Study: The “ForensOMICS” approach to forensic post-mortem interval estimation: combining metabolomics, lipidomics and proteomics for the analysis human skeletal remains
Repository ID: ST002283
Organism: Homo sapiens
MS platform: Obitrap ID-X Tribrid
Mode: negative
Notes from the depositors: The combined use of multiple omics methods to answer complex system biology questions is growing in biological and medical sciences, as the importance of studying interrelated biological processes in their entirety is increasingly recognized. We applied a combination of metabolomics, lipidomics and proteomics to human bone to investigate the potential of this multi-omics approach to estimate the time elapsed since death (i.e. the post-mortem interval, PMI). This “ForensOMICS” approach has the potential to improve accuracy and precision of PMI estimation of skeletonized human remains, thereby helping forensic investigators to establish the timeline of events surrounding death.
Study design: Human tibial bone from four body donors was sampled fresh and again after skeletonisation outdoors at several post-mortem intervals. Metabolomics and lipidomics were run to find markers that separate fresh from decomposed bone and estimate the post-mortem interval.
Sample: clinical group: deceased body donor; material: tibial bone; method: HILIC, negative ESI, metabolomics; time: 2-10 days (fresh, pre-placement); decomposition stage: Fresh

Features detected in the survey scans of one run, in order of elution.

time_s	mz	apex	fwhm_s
680	933.572	3.3e4	32
680	944.620	5.6e4	37
680	863.741	3.7e4	7
681	956.647	9.2e4	59
681	855.557	5.3e4	30
681	1119.881	4.7e4	20
681	876.611	4.0e4	10
681	574.847	3.9e4	78
681	760.614	3.4e4	6
681	1078.837	3.2e4	30
681	945.644	1.1e5	22
681	911.677	9.6e4	34
681	919.597	8.1e4	49
681	508.347	8.0e4	82
681	903.597	5.6e4	22
681	988.695	3.8e4	19
682	582.878	1.4e5	132
682	394.261	8.6e4	57
682	772.692	4.1e4	5
682	831.651	3.7e4	23
682	638.824	3.6e4	73
682	498.913	3.5e4	35
683	835.651	3.7e4	54
683	484.328	3.5e4	45
683	432.863	5.7e4	81
683	782.721	5.6e4	6
683	512.876	4.8e4	69
683	738.695	3.7e4	5
684	812.731	4.5e4	5
684	506.859	4.4e4	39
684	630.807	4.4e4	66
684	802.702	3.5e4	4
685	468.894	3.3e4	81
687	750.695	4.3e4	5
690	522.834	3.0e4	30
693	822.752	1.4e5	5
693	364.876	4.8e4	83
693	846.751	3.8e4	6
693	812.723	3.3e4	4
694	377.242	3.0e4	8
